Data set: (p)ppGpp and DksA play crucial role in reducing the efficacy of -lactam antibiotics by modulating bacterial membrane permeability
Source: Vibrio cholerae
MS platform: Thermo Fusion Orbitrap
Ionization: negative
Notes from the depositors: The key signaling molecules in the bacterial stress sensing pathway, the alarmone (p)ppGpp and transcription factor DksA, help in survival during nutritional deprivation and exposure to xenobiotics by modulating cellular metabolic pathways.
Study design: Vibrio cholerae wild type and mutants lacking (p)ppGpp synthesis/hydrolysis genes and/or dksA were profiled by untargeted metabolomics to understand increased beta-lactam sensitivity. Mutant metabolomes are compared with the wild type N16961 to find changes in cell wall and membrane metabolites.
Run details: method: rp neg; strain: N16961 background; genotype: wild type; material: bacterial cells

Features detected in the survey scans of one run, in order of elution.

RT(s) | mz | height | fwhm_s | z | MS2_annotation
3 | 190.928 | 3.5e6 | 10 | 1 |
3 | 146.938 | 2.4e6 | 10 | 1 |
3 | 336.859 | 1.7e6 | 6 | - |
3 | 308.864 | 4.4e5 | 6 | - |
3 | 207.919 | 3.8e5 | 11 | - |
3 | 224.909 | 3.7e5 | 8 | - |
3 | 102.949 | 3.2e5 | 10 | - |
3 | 188.933 | 2.2e5 | 10 | - |
3 | 352.854 | 1.7e5 | 6 | - |
3 | 335.862 | 1.5e5 | 6 | - |
3 | 144.943 | 1.5e5 | 10 | - |
3 | 338.859 | 1.3e5 | 6 | - |
3 | 163.929 | 1.2e5 | 8 | - |
3 | 123.946 | 1.1e5 | 10 | - |
3 | 103.920 | 9.2e4 | 10 | - |
3 | 349.867 | 7.7e4 | 10 | - |
3 | 420.841 | 7.6e4 | 11 | - |
3 | 191.929 | 7.3e4 | 10 | - |
3 | 180.919 | 6.6e4 | 8 | - |
3 | 147.939 | 4.8e4 | 11 | - |
3 | 138.907 | 3.9e4 | 15 | - |
3 | 104.928 | 3.4e4 | 8 | - |
5 | 241.899 | 1.7e5 | 17 | - |
10 | 472.834 | 4.6e4 | 22 | - |
19 | 187.861 | 2.1e5 | 28 | 1 |
21 | 146.923 | 7.2e4 | 12 | - |
21 | 102.957 | 3.3e4 | 18 | - |
26 | 146.966 | 4.8e5 | 30 | - |
26 | 132.868 | 1.4e5 | 19 | - |
26 | 134.865 | 7.7e4 | 25 | - |
26 | 256.955 | 5.5e4 | 27 | - |
26 | 134.866 | 4.8e4 | 25 | - |
28 | 192.929 | 1.0e5 | 14 | 1 |
28 | 146.923 | 8.2e4 | 11 | - |
28 | 285.909 | 4.3e4 | 12 | - |
30 | 235.926 | 4.3e5 | 14 | 1 |
30 | 145.931 | 1.2e5 | 14 | - |
30 | 239.903 | 4.5e4 | 14 | - |
30 | 136.863 | 4.1e4 | 19 | - |
31 | 116.928 | 4.8e5 | 12 | - |
31 | 207.931 | 1.8e5 | 14 | 1 |
31 | 225.897 | 7.1e4 | 11 | - |
31 | 117.929 | 5.8e4 | 12 | - |
31 | 115.921 | 5.7e4 | 7 | - |
31 | 191.946 | 5.5e4 | 5 | - |
33 | 158.978 | 1.2e6 | 5 | 1 |
33 | 174.956 | 7.8e5 | 7 | - |
33 | 226.966 | 1.9e5 | 7 | - |
33 | 130.983 | 1.8e5 | 5 | - |
33 | 242.944 | 8.8e4 | 7 | - |
33 | 146.961 | 4.6e4 | 5 | - |
35 | 129.976 | 2.1e5 | 7 | - |
35 | 294.954 | 1.3e5 | 5 | - |
35 | 394.891 | 9.4e4 | 9 | - |
35 | 371.901 | 5.8e4 | 5 | - |
37 | 112.985 | 9.6e6 | 7 | 1 |
37 | 248.961 | 4.2e6 | 5 | - |
37 | 316.948 | 2.9e6 | 9 | - |
37 | 180.973 | 1.5e6 | 5 | - |
37 | 164.957 | 4.0e5 | 7 | - |
37 | 128.959 | 3.3e5 | 11 | - |
37 | 434.863 | 3.3e4 | 11 | - |
39 | 102.957 | 3.2e6 | 5 | - |
39 | 104.954 | 1.1e6 | 5 | - |
39 | 118.931 | 1.7e5 | 11 | - |
40 | 92.928 | 5.5e6 | 5 | - |
40 | 94.925 | 3.6e6 | 5 | - |
40 | 154.928 | 9.3e5 | 7 | - |
40 | 96.922 | 6.0e5 | 5 | - |
40 | 156.925 | 3.2e5 | 7 | - |
40 | 316.981 | 1.8e5 | 7 | - |
40 | 228.965 | 1.6e5 | 9 | - |
40 | 226.949 | 7.0e4 | 5 | - |
40 | 136.918 | 6.1e4 | 5 | - |
40 | 318.978 | 5.0e4 | 5 | - |
42 | 80.975 | 2.9e6 | 7 | 1 |
42 | 204.004 | 2.1e6 | 5 | 1 |
42 | 96.969 | 1.7e6 | 11 | - | H2O4P-
42 | 171.006 | 1.6e6 | 9 | 1 | C3H8O6P-
42 | 259.023 | 1.4e6 | 9 | 1 |
42 | 266.005 | 1.2e6 | 5 | - |
42 | 132.946 | 6.3e5 | 7 | - |
42 | 225.986 | 3.1e5 | 5 | - |
42 | 160.842 | 3.0e5 | 19 | - |
42 | 162.839 | 3.0e5 | 19 | - |
42 | 134.943 | 2.2e5 | 5 | - |
42 | 78.959 | 1.9e5 | 11 | - |
42 | 219.978 | 1.6e5 | 7 | - |
42 | 172.842 | 1.5e5 | 5 | - |
42 | 174.839 | 1.4e5 | 5 | - |
42 | 168.028 | 1.4e5 | 5 | - |
42 | 214.049 | 1.4e5 | 5 | - |
42 | 164.836 | 1.1e5 | 18 | - |
42 | 227.984 | 1.0e5 | 5 | - |
42 | 216.929 | 9.8e4 | 9 | - |
42 | 261.963 | 6.2e4 | 5 | - |
42 | 142.975 | 6.1e4 | 18 | - |
42 | 145.062 | 6.0e4 | 5 | - |
42 | 235.076 | 5.9e4 | 5 | - |
42 | 378.981 | 5.9e4 | 5 | - |
42 | 241.961 | 5.6e4 | 5 | - |
42 | 132.030 | 5.0e4 | 7 | - |
42 | 176.836 | 4.7e4 | 5 | - |
42 | 263.960 | 3.9e4 | 5 | - |
44 | 146.046 | 3.0e7 | 7 | 1 | C5H8NO4-
44 | 197.808 | 5.0e6 | 11 | - |
44 | 195.811 | 3.9e6 | 9 | - |
44 | 199.805 | 2.4e6 | 9 | 1 |
44 | 128.035 | 1.9e6 | 7 | - |
44 | 244.023 | 1.7e6 | 7 | - | C5H11NO8P-
44 | 102.056 | 9.6e5 | 7 | - |
44 | 215.033 | 8.9e5 | 7 | - |
44 | 229.012 | 6.2e5 | 7 | 1 |
44 | 237.062 | 5.5e5 | 7 | 1 |
44 | 168.991 | 5.1e5 | 7 | - | C3H6O6P-
44 | 245.043 | 4.1e5 | 7 | - | C6H14O8P-
44 | 194.947 | 3.5e5 | 7 | - |
44 | 217.030 | 3.1e5 | 7 | - |
44 | 300.049 | 2.7e5 | 7 | - |
44 | 193.816 | 2.4e5 | 9 | - |
44 | 176.936 | 1.6e5 | 7 | - |
44 | 268.983 | 1.4e5 | 7 | - |
44 | 356.999 | 1.3e5 | 7 | - |
44 | 198.808 | 1.2e5 | 7 | - |
44 | 270.911 | 1.1e5 | 7 | - |
44 | 196.811 | 9.8e4 | 9 | - |
44 | 306.888 | 8.2e4 | 5 | - |
44 | 272.908 | 7.0e4 | 7 | - |
44 | 184.986 | 6.1e4 | 12 | - |
44 | 326.989 | 4.8e4 | 7 | - |
44 | 203.799 | 4.1e4 | 9 | - |
44 | 358.055 | 3.7e4 | 7 | - |
46 | 126.905 | 6.7e4 | 7 | - |
46 | 179.056 | 5.5e4 | 9 | - |
46 | 385.066 | 4.4e4 | 7 | - |
47 | 377.086 | 1.3e6 | 5 | 1 |
47 | 606.075 | 1.1e6 | 12 | 1 |
47 | 256.060 | 3.6e5 | 7 | - |
47 | 213.017 | 2.9e5 | 7 | - | C5H10O7P-
47 | 565.048 | 1.9e5 | 16 | 1 | Uridine diphosphate glucose, C15H24N2O17P2 [M-H]-
47 | 439.086 | 1.5e5 | 7 | - |
47 | 258.057 | 1.2e5 | 7 | - |
47 | 217.866 | 5.0e4 | 14 | - |
47 | 402.011 | 4.5e4 | 7 | - |
47 | 628.057 | 4.4e4 | 12 | - |
47 | 161.046 | 3.5e4 | 9 | - |
49 | 387.115 | 5.3e5 | 7 | 1 |
49 | 160.061 | 3.9e5 | 5 | - |
49 | 539.139 | 2.9e5 | 5 | - |
49 | 177.040 | 2.7e5 | 7 | - | 2-keto-3-deoxy-d-gluconic acid, C6H10O6 [M-H]-
49 | 233.078 | 2.5e5 | 7 | - |
49 | 701.192 | 2.2e5 | 7 | - |
49 | 341.109 | 1.5e5 | 7 | - |
49 | 266.088 | 1.1e5 | 7 | - |
49 | 105.019 | 9.1e4 | 7 | - |
49 | 425.081 | 8.8e4 | 5 | - |
49 | 404.105 | 4.5e4 | 7 | - |
49 | 161.850 | 3.7e4 | 14 | - |
49 | 260.089 | 3.6e4 | 9 | - |
51 | 322.045 | 1.6e6 | 7 | - |
51 | 558.065 | 1.4e6 | 9 | 1 | C15H22N5O14P2-
51 | 549.168 | 4.5e5 | 7 | 1 |
51 | 116.928 | 4.5e5 | 182 | - |
51 | 205.840 | 2.7e5 | 14 | 1 |
51 | 245.114 | 2.1e5 | 5 | 1 |
51 | 618.086 | 1.7e5 | 9 | - | C17H26N5O16P2-
51 | 289.104 | 1.0e5 | 5 | 1 |
51 | 225.897 | 8.6e4 | 14 | - |
51 | 209.834 | 7.5e4 | 16 | - |
51 | 215.869 | 6.0e4 | 16 | - |
51 | 117.929 | 5.2e4 | 88 | - |
51 | 391.016 | 3.8e4 | 7 | - |
51 | 227.104 | 3.8e4 | 5 | - |
51 | 119.035 | 3.5e4 | 14 | - |
53 | 155.010 | 1.5e6 | 9 | 1 | C5H3N2O4-
53 | 111.020 | 7.7e5 | 7 | 1 |
53 | 87.009 | 1.7e5 | 18 | 1 |
53 | 102.957 | 6.9e4 | 16 | - |
53 | 315.851 | 6.5e4 | 5 | - |
53 | 317.849 | 6.4e4 | 7 | - |
53 | 212.968 | 4.0e4 | 5 | - |
53 | 275.089 | 3.7e4 | 9 | - |
53 | 180.900 | 3.4e4 | 19 | - |
53 | 222.997 | 3.4e4 | 7 | - |
54 | 255.822 | 2.4e5 | 12 | - |
54 | 257.819 | 2.2e5 | 12 | - |
54 | 257.879 | 1.9e5 | 11 | 1 |
54 | 221.903 | 1.1e5 | 11 | 1 |
54 | 190.973 | 9.3e4 | 7 | - |
54 | 259.816 | 8.1e4 | 12 | - |
54 | 293.856 | 6.3e4 | 11 | - |
54 | 295.853 | 5.3e4 | 11 | - |
54 | 456.066 | 3.8e4 | 7 | - |
54 | 117.019 | 3.4e4 | 27 | - |
54 | 222.910 | 3.4e4 | 9 | - |
56 | 338.989 | 2.6e5 | 51 | 1 | C6H13O12P2-
56 | 289.018 | 9.9e4 | 9 | 1 |
56 | 187.861 | 7.2e4 | 23 | - |
56 | 217.992 | 5.0e4 | 11 | - |
56 | 219.845 | 3.6e4 | 11 | - |
58 | 133.014 | 4.5e6 | 12 | 1 | C4H5O5-
58 | 115.004 | 3.6e5 | 12 | 1 |
58 | 231.932 | 1.3e5 | 67 | 1 |
58 | 201.002 | 6.9e4 | 11 | - |
58 | 232.939 | 5.3e4 | 11 | - |
58 | 116.035 | 3.5e4 | 152 | - |
60 | 301.018 | 8.5e4 | 9 | - |
60 | 191.020 | 6.9e4 | 16 | 1 |
60 | 457.050 | 6.5e4 | 12 | - |
60 | 331.947 | 3.8e4 | 7 | - |
62 | 269.879 | 5.9e4 | 14 | - |
62 | 469.050 | 5.4e4 | 9 | - |
62 | 271.876 | 3.8e4 | 12 | - |
63 | 112.985 | 2.1e6 | 9 | 1 |
63 | 68.996 | 6.9e4 | 9 | - |
63 | 460.205 | 6.1e4 | 9 | 1 |
63 | 239.988 | 5.1e4 | 11 | - |
65 | 245.114 | 1.5e5 | 7 | 1 | C10H17N2O5-
67 | 145.014 | 3.3e6 | 14 | 1 | C5H5O5-
67 | 101.024 | 9.1e5 | 14 | 1 |
67 | 166.996 | 1.3e5 | 16 | 1 |
67 | 213.002 | 8.3e4 | 14 | - | C6H6NaO7-
67 | 313.018 | 6.3e4 | 12 | 1 |
67 | 244.939 | 5.3e4 | 14 | - |
67 | 234.984 | 3.7e4 | 16 | - |
69 | 492.078 | 1.7e5 | 11 | 1 | C15H19N5O12P-
69 | 289.937 | 8.5e4 | 16 | 1 |
69 | 229.992 | 5.3e4 | 12 | - |
69 | 514.059 | 5.3e4 | 11 | 1 |
69 | 306.050 | 5.1e4 | 11 | 1 |
69 | 267.018 | 3.4e4 | 19 | - |
70 | 146.082 | 8.7e4 | 9 | - |
70 | 347.040 | 4.3e4 | 21 | 1 |
72 | 362.051 | 7.0e5 | 25 | 1 |
72 | 150.042 | 1.2e5 | 9 | - |
74 | 267.072 | 4.8e4 | 9 | - | C9H15O9-
76 | 346.056 | 4.2e6 | 16 | 1 |
76 | 414.043 | 2.4e5 | 18 | 1 | C11H14N5NaO9P-
76 | 693.119 | 7.8e4 | 16 | 1 | C20H27N10O14P2-
76 | 347.053 | 7.1e4 | 16 | - |
76 | 444.973 | 5.8e4 | 16 | - |
76 | 445.982 | 3.6e4 | 16 | 1 |
76 | 404.015 | 3.5e4 | 18 | - |
77 | 89.024 | 9.1e5 | 9 | 1 |
77 | 157.012 | 1.1e5 | 7 | - |
77 | 233.947 | 5.8e4 | 7 | - |
77 | 215.067 | 4.7e4 | 12 | 1 |
79 | 174.041 | 2.0e5 | 11 | 1 |
79 | 93.008 | 4.5e4 | 39 | - |
79 | 146.923 | 3.7e4 | 25 | - |
81 | 96.960 | 1.1e5 | 180 | - |
83 | 306.077 | 4.5e4 | 12 | 1 |
85 | 122.025 | 7.5e5 | 7 | - | C6H4NO2-
85 | 190.012 | 1.7e5 | 5 | - | C7H5NNaO4-
85 | 207.002 | 8.9e4 | 7 | - |
85 | 132.868 | 5.1e4 | 57 | - |
85 | 146.923 | 4.1e4 | 14 | - |
85 | 117.019 | 4.0e4 | 51 | - |
85 | 342.878 | 3.6e4 | 7 | - |
85 | 312.953 | 3.6e4 | 7 | - |
86 | 147.030 | 4.4e5 | 11 | 1 |
86 | 678.096 | 8.2e4 | 18 | 1 |
86 | 129.019 | 8.0e4 | 11 | - |
86 | 384.033 | 3.6e4 | 25 | - |
90 | 129.976 | 5.5e4 | 25 | - |
90 | 192.929 | 4.9e4 | 65 | - |
93 | 156.030 | 4.4e4 | 12 | - |
95 | 259.007 | 5.2e4 | 12 | 1 | C7H8NaO9-
95 | 243.900 | 3.6e4 | 19 | - |
97 | 191.020 | 2.0e6 | 12 | 1 | Citric acid, C6H8O7 [M-H]-
97 | 289.937 | 2.0e5 | 14 | 1 |
97 | 111.009 | 1.1e5 | 12 | 1 |
97 | 214.880 | 5.4e4 | 44 | - |
97 | 267.072 | 5.3e4 | 11 | 1 |
97 | 93.008 | 5.1e4 | 18 | - |
97 | 357.924 | 3.6e4 | 14 | - |
97 | 280.989 | 3.4e4 | 14 | - |
99 | 146.923 | 3.4e4 | 115 | - |
100 | 101.024 | 6.4e4 | 27 | - |
104 | 203.019 | 5.2e4 | 9 | - | C6H4N4NaO3-
104 | 233.931 | 3.4e4 | 218 | - |
106 | 135.031 | 1.0e6 | 9 | 1 | C5H3N4O-
106 | 206.973 | 8.5e4 | 65 | - |
108 | 128.035 | 1.7e5 | 12 | 1 |
108 | 145.931 | 1.4e5 | 205 | - |
109 | 215.868 | 6.0e4 | 50 | - |
109 | 239.903 | 5.7e4 | 205 | - |
109 | 158.978 | 4.4e4 | 32 | - |
111 | 207.931 | 2.2e5 | 177 | - |
111 | 285.909 | 5.6e4 | 166 | - |
111 | 217.866 | 4.2e4 | 50 | - |
111 | 303.914 | 3.3e4 | 168 | - |
113 | 235.926 | 5.0e5 | 239 | - |
116 | 115.004 | 9.3e5 | 11 | 1 | C4H3O4-
116 | 182.991 | 1.1e5 | 11 | 1 |
116 | 71.014 | 7.0e4 | 11 | - |
116 | 199.981 | 4.3e4 | 11 | - |
122 | 192.929 | 4.0e4 | 23 | - |
123 | 246.017 | 5.5e5 | 9 | 1 | C8H9NO6P-
123 | 129.976 | 7.3e4 | 39 | - |
125 | 252.916 | 3.4e4 | 166 | - |
127 | 75.009 | 2.8e5 | 179 | - |
127 | 330.061 | 1.7e5 | 16 | - | Deoxyadenosine monophosphate, C10H14N5O6P [M-H]-
129 | 99.009 | 4.4e4 | 7 | - |
131 | 255.822 | 8.6e4 | 58 | - |
131 | 214.880 | 7.4e4 | 110 | - |
131 | 197.808 | 6.2e4 | 14 | - |
132 | 117.019 | 3.8e6 | 7 | 1 |
132 | 73.029 | 2.8e5 | 7 | 1 |
132 | 185.007 | 1.6e5 | 11 | 1 |
132 | 257.028 | 1.4e5 | 7 | 1 |
132 | 261.942 | 1.4e5 | 11 | 1 |
132 | 201.997 | 1.3e5 | 5 | 1 |
132 | 257.819 | 9.0e4 | 14 | - |
132 | 277.861 | 8.5e4 | 7 | - |
132 | 99.009 | 8.1e4 | 7 | - |
132 | 279.858 | 7.9e4 | 7 | - |
132 | 241.884 | 7.6e4 | 7 | - |
132 | 206.989 | 6.4e4 | 11 | - |
132 | 216.944 | 6.0e4 | 9 | - |
132 | 122.025 | 5.4e4 | 9 | - |
132 | 195.811 | 4.5e4 | 34 | - |
132 | 243.881 | 4.4e4 | 7 | - |
132 | 174.978 | 4.3e4 | 9 | - |
132 | 287.958 | 3.9e4 | 7 | - |
134 | 145.050 | 5.3e4 | 12 | 1 |
134 | 204.034 | 3.7e4 | 12 | - |
138 | 117.929 | 3.3e4 | 73 | - |
139 | 101.024 | 4.1e4 | 39 | - |
141 | 146.938 | 1.1e5 | 103 | - |
141 | 215.868 | 6.6e4 | 101 | - |
141 | 207.837 | 5.0e4 | 99 | - |
143 | 217.866 | 4.3e4 | 101 | - |
143 | 134.865 | 3.3e4 | 127 | - |
145 | 102.957 | 4.7e4 | 30 | - |
146 | 82.972 | 4.8e4 | 60 | - |
148 | 93.008 | 5.4e4 | 58 | - |
148 | 134.047 | 3.4e4 | 69 | - |
150 | 243.062 | 2.0e5 | 12 | 1 |
150 | 289.068 | 1.9e5 | 11 | 1 |
150 | 229.035 | 1.1e5 | 18 | 1 | C9H9O7-
150 | 306.058 | 9.2e4 | 11 | 1 |
150 | 122.025 | 5.5e4 | 46 | - |
150 | 279.039 | 4.7e4 | 12 | 1 |
157 | 132.868 | 5.8e4 | 69 | - |
157 | 265.851 | 4.2e4 | 230 | - |
162 | 127.040 | 6.6e4 | 14 | 1 |
162 | 171.030 | 5.1e4 | 18 | 1 |
177 | 158.978 | 4.8e4 | 74 | - |
178 | 321.049 | 1.3e5 | 18 | 1 | Thymidine 5'-monophosphate, C10H15N2O8P [M-H]-
178 | 133.050 | 6.5e4 | 9 | - |
182 | 101.024 | 3.8e4 | 19 | - |
185 | 611.145 | 8.4e4 | 23 | 1 |
185 | 122.025 | 4.8e4 | 9 | - |
187 | 246.062 | 3.6e4 | 11 | - | C9H12NO7-
191 | 219.845 | 4.4e4 | 235 | - |
192 | 93.008 | 4.9e4 | 12 | - |
196 | 101.024 | 3.7e4 | 9 | - |
198 | 205.840 | 5.2e4 | 99 | - |
203 | 101.024 | 3.4e4 | 9 | - |
205 | 145.051 | 7.1e4 | 7 | - |
205 | 96.969 | 4.4e4 | 19 | - |
210 | 122.025 | 4.6e4 | 16 | - |
212 | 282.085 | 8.0e4 | 7 | - |
219 | 164.836 | 3.4e4 | 99 | - |
221 | 298.070 | 7.4e4 | 9 | - | C9H17NO8P-
223 | 117.019 | 3.8e4 | 21 | - |
224 | 96.969 | 4.1e4 | 218 | - |
226 | 145.050 | 7.4e5 | 7 | 1 |
226 | 189.858 | 1.1e5 | 126 | - |
226 | 213.038 | 7.6e4 | 7 | - |
226 | 132.868 | 5.1e4 | 80 | - |
230 | 115.040 | 5.0e5 | 7 | 1 |
230 | 312.095 | 4.1e5 | 5 | - |
230 | 129.976 | 1.0e5 | 101 | - |
230 | 329.085 | 9.8e4 | 5 | - |
230 | 302.066 | 7.7e4 | 5 | - |
230 | 524.627 | 7.0e4 | 18 | 1 |
230 | 134.047 | 5.4e4 | 27 | - |
233 | 147.066 | 2.7e5 | 7 | - |
233 | 93.008 | 5.6e4 | 76 | - |
233 | 245.114 | 4.2e4 | 5 | - |
235 | 267.074 | 6.1e6 | 7 | 1 |
235 | 335.061 | 4.5e5 | 7 | - |
235 | 330.069 | 3.1e5 | 5 | - | C10H12N5O8-
235 | 303.050 | 2.2e5 | 5 | - |
235 | 411.996 | 8.3e4 | 5 | - |
235 | 268.071 | 8.1e4 | 5 | - |
235 | 403.049 | 6.3e4 | 5 | - |
235 | 305.047 | 6.2e4 | 5 | - |
235 | 352.051 | 6.1e4 | 5 | - |
235 | 325.032 | 5.3e4 | 5 | - |
237 | 282.085 | 1.8e6 | 7 | 1 |
237 | 350.072 | 1.9e5 | 7 | - |
237 | 328.090 | 1.5e5 | 7 | - | C11H14N5O7-
237 | 345.080 | 9.1e4 | 7 | - |
237 | 318.061 | 8.9e4 | 7 | - |
242 | 146.938 | 1.3e5 | 333 | - |
242 | 438.584 | 5.4e4 | 16 | 2 |
242 | 96.960 | 4.7e4 | 9 | - |
